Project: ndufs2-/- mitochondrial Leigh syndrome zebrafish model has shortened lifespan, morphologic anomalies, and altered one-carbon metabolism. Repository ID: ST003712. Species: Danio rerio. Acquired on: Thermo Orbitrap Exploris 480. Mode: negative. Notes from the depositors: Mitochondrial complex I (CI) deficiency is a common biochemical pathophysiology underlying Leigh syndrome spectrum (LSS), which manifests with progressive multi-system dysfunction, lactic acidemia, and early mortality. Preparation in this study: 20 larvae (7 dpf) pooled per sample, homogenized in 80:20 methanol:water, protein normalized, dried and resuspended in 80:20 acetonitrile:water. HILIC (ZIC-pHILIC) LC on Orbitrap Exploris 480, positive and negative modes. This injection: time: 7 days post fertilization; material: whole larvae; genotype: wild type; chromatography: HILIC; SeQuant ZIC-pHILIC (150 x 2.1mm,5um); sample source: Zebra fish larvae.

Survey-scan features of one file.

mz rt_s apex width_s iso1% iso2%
279.233 61 1.4e7 11 23 -
617.373 61 3.4e6 7 56 -
251.096 62 1.5e8 10 11 4
885.551 62 1.1e8 19 53 -
883.536 62 5.8e7 14 56 -
303.234 62 4.9e7 10 21 2
909.551 62 4.4e7 7 47 4
878.499 62 4.3e7 16 54 12
389.291 62 3.9e7 7 - -
372.276 62 3.1e7 10 - -
881.520 62 2.3e7 17 50 -
806.499 62 1.3e7 26 48 -
344.154 62 8.0e6 13 18 -
811.534 62 4.8e6 26 20 -
98.395 62 4.4e6 14 - -
907.535 62 4.4e6 14 56 -
332.191 62 4.3e6 13 18 -
871.536 62 3.8e6 20 - -
499.311 62 3.5e6 19 - -
719.467 62 3.5e6 16 33 -
454.228 62 3.3e6 16 27 -
330.175 62 2.9e6 16 - -
592.365 62 2.9e6 21 58 -
747.498 62 2.7e6 20 - -
895.535 62 2.6e6 11 54 -
509.259 62 2.6e6 16 25 -
555.274 62 2.4e6 14 - -
606.883 62 2.3e6 14 - -
607.890 62 2.3e6 13 - -
255.233 64 8.9e7 23 18 -
301.218 64 3.5e7 13 - -
857.520 64 1.8e7 19 47 11
400.180 64 1.4e7 7 31 9
363.210 64 9.5e6 21 - -
529.321 64 4.2e6 21 30 -
365.207 64 3.3e6 20 - -
820.515 64 3.2e6 19 53 22
862.563 64 3.1e6 27 65 -
861.551 64 2.4e6 20 - -
782.499 64 2.4e6 26 41 -
330.139 65 1.8e7 11 13 5
253.218 65 3.4e6 19 21 -
617.373 65 3.3e6 7 58 -
220.084 65 2.8e6 11 - -
515.305 66 1.6e8 7 - -
834.530 66 1.2e8 26 52 12
909.551 66 3.2e7 12 65 16
887.557 66 1.3e7 19 19 -
447.135 66 1.2e7 16 21 -
284.268 66 1.1e7 20 15 -
810.531 66 8.6e6 26 - -
808.515 66 7.9e6 24 48 -
855.504 66 7.8e6 14 49 5
517.301 66 7.5e6 9 - -
483.274 66 7.4e6 24 - -
744.520 66 7.2e6 23 39 12
513.290 66 7.1e6 29 34 9
426.196 66 6.4e6 16 19 -
92.726 66 5.1e6 26 - -
760.515 66 5.1e6 24 50 12
788.546 66 5.0e6 24 52 -
327.228 66 4.0e6 6 - -
832.515 66 3.8e6 19 71 -
607.389 66 3.4e6 9 - -
606.381 66 3.0e6 27 - -
511.274 66 2.8e6 11 21 -
580.365 66 2.8e6 16 61 -
786.531 66 2.6e6 19 - -
848.546 66 2.5e6 14 62 22
328.123 66 2.3e6 13 - -
593.373 68 6.4e6 16 82 -
293.176 68 3.6e6 20 22 -
316.123 68 3.4e6 12 - -
278.144 69 3.0e6 12 - -
199.171 71 6.0e6 14 - -
303.234 74 2.0e7 12 - -
462.759 74 3.3e6 13 - -
350.201 74 3.1e6 17 - -
302.107 74 2.7e6 10 - -
265.076 74 2.5e6 10 - -
516.309 75 5.7e7 27 13 4
517.301 75 8.0e6 20 32 -
171.139 75 4.7e6 12 - -
346.170 75 3.9e6 19 - -
264.128 75 3.4e6 10 - -
449.250 75 2.4e6 10 - -
128.010 77 1.3e7 23 - -
461.250 77 7.3e6 23 56 -
348.185 77 5.0e6 16 20 -
348.149 77 3.3e6 17 20 -
262.112 78 4.5e6 13 - -
515.306 79 2.0e8 17 - -
462.258 79 6.6e6 26 50 -
157.124 81 1.8e7 9 10 -
537.332 81 1.2e7 14 26 -
236.079 81 1.2e7 11 6 8
346.133 81 9.1e6 22 16 -
360.149 81 7.4e6 16 20 5
250.112 81 5.7e6 10 9 -
188.112 81 5.6e6 9 10 -
376.144 81 4.7e6 14 18 -
565.363 81 4.2e6 16 32 -
463.266 81 3.6e6 14 40 -
334.170 81 2.8e6 14 27 -
465.319 81 2.8e6 14 - -
530.303 81 2.7e6 13 - -
449.250 81 2.3e6 6 - -
281.249 84 1.7e7 10 - -
384.149 85 2.0e7 7 20 -
526.295 85 2.7e6 13 - -
494.326 85 2.3e6 34 - -
480.310 87 1.1e8 20 19 -
524.279 87 1.5e7 21 27 -
464.315 87 1.1e7 21 - -
503.208 87 7.1e6 20 - -
267.091 87 5.8e6 14 - -
508.342 87 4.2e6 20 29 -
248.097 87 3.8e6 14 - -
449.250 87 2.8e6 13 - -
350.165 87 2.6e6 17 - -
654.384 87 2.5e6 24 - -
201.023 87 2.4e6 6 - -
501.290 87 2.3e6 26 - -
308.154 87 2.2e6 14 - -
143.108 88 5.9e6 6 - -
221.082 88 3.0e6 10 - -
416.139 88 2.7e6 14 - -
462.300 88 2.3e6 16 - -
531.300 91 4.3e9 7 - -
534.300 91 5.0e7 7 - -
179.035 91 6.1e6 6 - -
248.080 92 3.3e7 6 16 -
1026.634 92 1.7e7 11 57 26
545.316 92 8.9e6 20 57 -
1056.587 92 3.1e6 11 - -
350.176 92 2.9e6 26 - -
320.154 92 2.8e6 14 - -
996.623 92 2.4e6 19 - -
236.097 92 2.3e6 10 - -
133.076 92 2.2e6 14 - -
1012.618 94 1.9e7 13 58 19
400.144 94 7.3e6 7 - -
1063.608 94 6.1e6 10 57 -
968.592 94 5.3e6 13 52 -
1054.665 94 4.1e6 11 74 -
318.102 94 2.6e6 17 - -
583.347 94 2.3e6 20 - -
531.300 95 6.1e9 6 31 5
529.285 95 4.2e7 16 26 88
498.290 95 1.9e7 14 29 -
525.303 95 1.5e7 6 - -
532.290 95 1.2e7 10 - -
132.826 95 1.0e7 13 - -
984.586 95 8.1e6 14 59 -
527.269 95 4.7e6 24 - -
132.825 95 4.1e6 14 - -
332.118 95 3.9e6 13 - -
306.139 95 3.4e6 13 - -
538.315 95 3.2e6 9 - -
226.777 95 3.1e6 13 - -
342.240 95 2.8e6 11 - -
255.590 95 2.6e6 9 - -
334.134 95 2.6e6 11 - -
340.099 95 2.4e6 7 - -
1010.602 95 2.3e6 14 - -
532.314 96 8.8e6 17 - -
552.331 96 5.8e6 17 46 -
112.986 96 2.8e6 66 - -
262.096 98 3.8e6 13 - -
112.986 99 2.1e8 4 - -
532.283 99 2.6e6 19 - -
531.300 101 5.2e9 4 - -
524.300 101 1.5e8 10 26 3
248.080 101 1.5e8 9 26 -
241.073 101 3.1e7 6 - -
568.269 101 2.8e7 11 29 6
437.268 101 1.2e7 11 14 -
255.088 101 1.2e7 10 - -
599.321 101 1.1e7 10 23 -
249.078 101 9.8e6 9 51 -
423.206 101 9.8e6 10 - -
351.185 101 8.2e6 10 - -
222.081 101 7.2e6 6 - -
266.589 101 6.6e6 9 - -
545.280 101 6.3e6 13 - -
517.285 101 5.2e6 11 38 -
182.046 101 4.0e6 4 - -
497.168 101 4.0e6 10 - -
519.203 101 3.6e6 16 51 -
535.312 101 3.2e6 16 - -
571.289 101 2.9e6 6 - -
366.160 101 2.6e6 6 - -
364.144 101 2.5e6 14 - -
201.150 101 2.5e6 6 - -
362.128 101 2.5e6 16 - -
481.237 101 2.3e6 16 - -
522.284 101 2.3e6 9 - -
98.949 102 1.2e8 7 - -
100.946 102 4.5e7 4 - -
547.295 102 1.5e7 7 33 -
264.092 102 1.3e7 4 - -
514.285 102 9.6e6 7 - -
496.269 102 9.0e6 11 32 -
242.177 102 7.8e6 6 - -
480.274 102 5.6e6 11 28 -
145.087 102 4.4e6 6 - -
171.103 102 4.0e6 10 - -
409.237 102 3.9e6 9 - -
570.284 102 3.9e6 14 - -
220.065 102 3.4e6 4 - -
205.087 102 2.8e6 4 - -
243.172 102 2.7e6 4 - -
510.284 102 2.5e6 7 - -
436.284 104 2.8e7 31 21 -
478.295 104 7.3e6 14 27 -
242.050 104 5.9e6 6 - -
173.119 104 3.5e6 7 - -
229.156 104 3.5e6 6 - -
157.087 104 3.4e6 4 - -
115.077 104 2.7e6 4 - -
452.279 105 8.0e7 11 22 2
481.314 105 2.8e7 14 11 -
537.332 105 9.5e6 16 - -
554.347 105 6.5e6 24 - -
466.295 105 6.3e6 10 - -
203.057 125 3.1e6 109 - -
128.010 135 1.9e7 7 - -
525.304 141 8.1e6 6 - -
115.040 144 3.3e6 10 - -
128.010 152 3.1e7 21 - -
481.314 152 1.0e7 50 - -
525.304 154 1.0e7 13 - -
115.040 154 5.1e6 10 6 -
115.040 164 5.3e6 17 - -
128.010 165 3.9e7 16 - -
94.981 165 2.2e6 66 - -
135.945 167 4.3e6 37 4 -
128.010 168 3.4e7 6 - -
525.304 168 8.8e6 14 - -
524.300 173 4.3e7 44 27 -
185.010 174 2.2e6 63 10 -
128.010 177 3.9e7 6 - -
128.011 187 4.4e7 9 - -
128.010 191 4.8e7 9 - -
124.992 194 2.7e6 19 - -
128.011 198 4.5e7 7 - -
128.010 205 5.7e7 10 - -
155.002 207 2.4e6 94 - -
85.005 208 3.1e6 170 - -
525.304 210 1.1e7 21 - -
159.103 210 3.8e6 21 - -
121.030 213 1.0e7 7 - -
524.300 215 4.0e7 13 - -
481.314 215 4.8e6 36 - -
325.185 215 3.4e6 96 - -
265.148 217 3.5e6 89 - -
128.010 218 5.7e7 6 4 -
128.010 223 5.7e7 24 - -
524.300 224 3.6e7 16 26 -
801.578 224 2.4e6 93 46 -
121.030 225 1.5e7 20 - -
121.030 231 1.3e7 16 - -
525.304 231 7.5e6 9 - -
117.056 231 7.3e6 14 - -
128.010 240 2.4e7 7 - -
128.010 243 2.1e7 7 - -
141.018 245 2.3e6 7 - -
525.304 247 3.1e6 10 - -
117.056 251 5.1e6 6 - -
525.304 257 2.4e6 17 - -
128.010 261 1.2e7 23 - -
117.056 265 2.2e6 17 - -
145.015 279 1.1e7 4 - -
188.898 281 2.6e6 4 - -
127.004 281 2.4e6 7 - -
145.015 283 1.3e7 9 6 -
82.954 284 3.1e7 11 - -
84.951 284 1.2e7 9 - -
400.028 284 2.3e6 9 15 29
135.032 284 2.2e6 4 - -
294.085 286 1.9e8 9 - -
82.954 286 2.8e7 6 - -
236.079 286 2.7e6 4 - -
84.951 289 9.2e6 9 - -
295.082 289 4.8e6 9 11 8
327.024 289 4.2e6 13 10 31
294.085 290 2.4e8 10 12 1
135.032 290 2.4e7 4 - -
378.046 290 2.2e7 11 12 31
589.177 290 2.1e7 11 23 3
234.064 290 1.0e7 16 10 -
243.063 290 3.5e6 13 12 -
611.159 290 3.3e6 14 25 5
135.032 294 2.6e7 7 6 -
284.268 294 2.4e6 14 - -
531.172 296 7.1e6 12 21 -
135.032 297 2.8e7 10 6 -
236.079 299 5.0e7 14 10 1
473.166 299 2.4e6 10 17 -
115.004 300 2.2e6 7 - -
165.023 301 7.1e6 7 5 4
103.040 304 6.7e6 6 - -
141.017 304 5.3e6 30 - -
128.010 306 6.9e6 6 - -
115.040 307 4.1e6 12 6 -
292.069 307 3.5e6 13 12 -
103.040 309 7.6e6 9 5 -
87.009 309 4.2e6 4 5 -
115.004 309 3.6e6 11 5 -
128.010 310 7.2e6 7 - -
87.009 312 6.3e6 6 3 -
103.040 312 5.2e6 4 7 -
170.021 312 3.1e6 6 7 -
234.064 317 4.5e7 14 10 1
128.010 317 7.0e6 10 - -
87.009 317 3.8e6 10 - -
231.550 317 2.7e6 11 20 -
589.177 317 2.5e6 13 24 -
195.034 324 6.4e6 11 7 4
164.072 324 6.2e6 4 - -
101.025 327 3.0e6 11 4 -
141.017 329 6.0e6 17 - -
128.010 330 8.1e6 6 - -
164.072 332 3.7e7 7 9 -
129.020 332 2.9e6 7 6 -
128.010 333 8.1e6 16 - -
267.074 336 4.6e6 11 10 -
176.093 336 4.0e6 10 8 -
210.089 339 9.6e6 10 10 4
357.102 339 6.1e6 13 16 4
130.088 342 1.2e7 10 7 -
141.017 342 6.0e6 6 - -
281.100 342 2.9e6 9 11 -
219.107 342 2.5e6 9 4 -
283.265 343 1.2e7 24 - -
218.104 346 2.6e7 10 - -
141.017 346 6.3e6 7 - -
254.016 346 4.5e6 24 7 2
226.997 347 5.2e6 10 - -
283.265 352 1.2e7 6 18 -
130.088 353 4.7e6 14 - -
226.997 354 7.6e6 14 6 33
150.042 354 6.2e6 4 12 -
203.104 354 3.1e6 10 6 -
89.025 354 2.5e6 7 - -
128.011 356 6.9e6 10 - -
180.053 357 2.9e6 11 6 -
283.265 359 1.2e7 10 - -
101.025 359 4.5e6 19 - -
150.042 360 3.5e7 9 6 -
187.042 362 6.8e6 4 11 -
90.028 362 2.5e6 6 - -
150.042 363 3.6e7 10 6 -
203.083 363 4.2e6 9 12 -
160.062 363 3.3e6 7 8 -
151.026 363 3.3e6 14 6 3
148.044 363 2.9e6 4 - -
186.046 363 2.8e6 6 7 26
89.025 365 7.7e7 9 4 1
128.010 366 7.6e6 10 - -
148.044 367 5.7e6 7 6 8
202.120 367 4.2e6 9 9 -
90.028 367 2.3e6 7 - -
128.010 370 8.2e6 10 - -
201.026 372 3.6e6 11 15 -
103.040 372 3.3e6 10 5 -
236.079 373 4.3e6 10 10 -
283.265 375 1.2e7 11 19 -
141.017 375 6.8e6 6 - -
154.063 376 4.5e6 4 - -
196.073 377 3.3e8 6 13 1
197.071 377 3.2e6 6 - -
141.017 379 6.6e6 16 - -
128.010 379 5.4e6 13 - -
101.025 379 4.2e6 6 - -
196.073 382 5.5e8 10 - -
119.035 382 5.3e6 9 5 -
201.026 382 3.6e6 6 7 -
284.268 382 2.6e6 16 - -
154.063 383 1.3e7 9 8 -
128.036 383 7.1e6 16 6 -
197.070 385 6.2e6 7 12 -
149.046 385 4.9e6 7 7 -
196.073 386 6.7e8 11 9 1
415.135 386 1.3e7 20 18 -
116.072 386 6.9e6 10 5 -
152.083 386 6.4e6 19 9 -
110.073 386 2.9e6 17 8 -
101.025 386 2.7e6 17 - -
393.153 387 3.0e7 17 18 1
154.063 387 1.4e7 13 - -
114.056 387 7.6e6 9 5 -
197.070 387 7.2e6 6 2 -
431.109 387 3.7e6 19 18 10
634.198 387 2.5e6 17 24 8
154.062 390 1.1e7 6 - -
124.992 390 2.8e6 4 - -
179.056 390 2.4e6 9 7 -
197.076 392 4.8e7 9 - -
255.234 392 1.5e7 74 - -
